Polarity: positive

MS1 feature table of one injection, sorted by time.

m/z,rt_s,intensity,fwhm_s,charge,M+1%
657.329,166,4.2e3,3,-,-
526.273,166,4.1e3,3,-,-
532.665,166,3.8e3,1,-,-
356.684,167,1.1e4,2,2,38
583.312,167,9.8e3,2,3,83
437.990,167,5.4e3,3,-,-
793.434,167,4.7e3,2,-,-
677.362,167,4.4e3,2,2,63
511.298,167,3.9e3,2,-,-
248.223,167,1.7e4,2,1,15
416.200,167,6.8e3,2,-,-
437.740,167,6.6e3,2,-,-
456.239,167,3.9e3,3,-,-
442.927,167,1.1e4,3,3,86
663.889,167,5.4e3,2,2,76
441.787,167,4.8e3,2,2,49
882.564,167,4.3e3,2,1,48
328.223,168,6.7e3,2,-,-
481.747,168,5.6e3,2,-,-
609.292,168,4.5e3,2,1,47
245.135,168,4.5e3,2,-,-
450.206,168,4.4e3,2,3,84
462.256,168,8.9e3,2,-,-
640.137,168,7.7e3,2,-,-
640.339,168,7.4e3,2,-,-
548.124,168,6.0e3,3,-,-
639.939,168,4.7e3,2,-,-
313.169,168,3.7e3,1,-,-
548.326,169,5.7e3,2,-,-
547.930,169,4.4e3,1,-,-
433.983,169,5.6e3,3,-,-
176.555,169,4.2e3,129,-,-
243.133,169,3.8e3,2,-,-
578.304,169,1.2e4,2,3,83
434.231,169,5.3e3,2,-,-
415.977,169,4.1e3,2,2,41
554.301,170,7.5e3,2,3,97
595.914,170,3.8e3,1,-,-
424.160,170,9.3e3,2,2,46
809.369,170,6.1e3,2,-,-
218.151,170,5.2e3,53,-,-
476.306,170,2.2e4,2,1,21
481.262,170,1.7e4,2,-,-
498.944,170,5.3e3,2,-,-
459.282,170,4.0e3,1,-,-
307.483,171,1.1e4,3,2,23
231.907,171,5.9e3,18,-,-
431.998,171,4.9e3,3,-,-
578.252,172,1.5e4,2,3,96
730.076,172,7.3e3,2,3,107
590.302,172,5.2e3,2,-,-
430.196,172,3.8e3,2,-,-
434.194,172,2.1e4,2,-,-
554.266,172,1.6e4,2,1,22
847.897,172,1.6e4,2,2,82
594.615,172,1.2e4,2,3,88
554.933,172,7.3e3,2,-,-
500.189,172,5.6e3,3,-,-
434.692,172,4.5e3,2,-,-
333.796,172,4.3e3,2,3,49
469.750,172,1.4e4,2,-,-
469.501,172,1.3e4,2,2,60
758.897,172,8.1e3,2,2,81
279.092,172,7.8e3,18,-,-
470.000,172,7.5e3,2,-,-
625.663,172,6.5e3,3,3,95
501.601,172,4.7e3,2,3,81
393.955,173,1.1e4,2,-,-
402.687,173,9.8e3,2,-,-
785.388,173,8.1e3,2,2,70
402.941,173,8.0e3,2,-,-
474.909,173,7.5e3,2,3,82
536.580,173,6.6e3,2,-,-
416.227,173,4.1e3,3,-,-
516.310,173,9.9e3,2,-,-
360.187,173,4.7e3,3,3,56
462.741,174,7.9e3,3,2,62
487.218,174,4.5e3,1,1,34
475.327,174,4.4e3,1,-,-
502.515,174,3.9e3,2,-,-
542.942,174,8.9e3,3,3,95
588.958,174,4.5e3,2,3,126
257.979,174,4.4e3,7,-,-
407.458,174,1.7e4,2,2,44
407.711,174,1.7e4,2,-,-
462.747,174,1.1e4,2,2,46
434.236,174,9.8e3,2,2,39
525.286,174,9.4e3,2,-,-
321.483,174,4.3e3,2,-,-
520.332,175,1.5e4,2,-,-
542.288,175,6.6e3,3,2,36
542.038,175,5.1e3,3,2,69
272.936,175,6.7e3,4,-,-
574.308,175,3.8e3,6,-,-
583.802,176,3.1e4,3,2,54
610.762,176,7.3e3,2,-,-
602.776,176,7.2e3,2,2,60
407.513,176,7.1e3,1,3,62
389.535,176,6.9e3,2,3,61
788.451,176,6.0e3,2,-,-
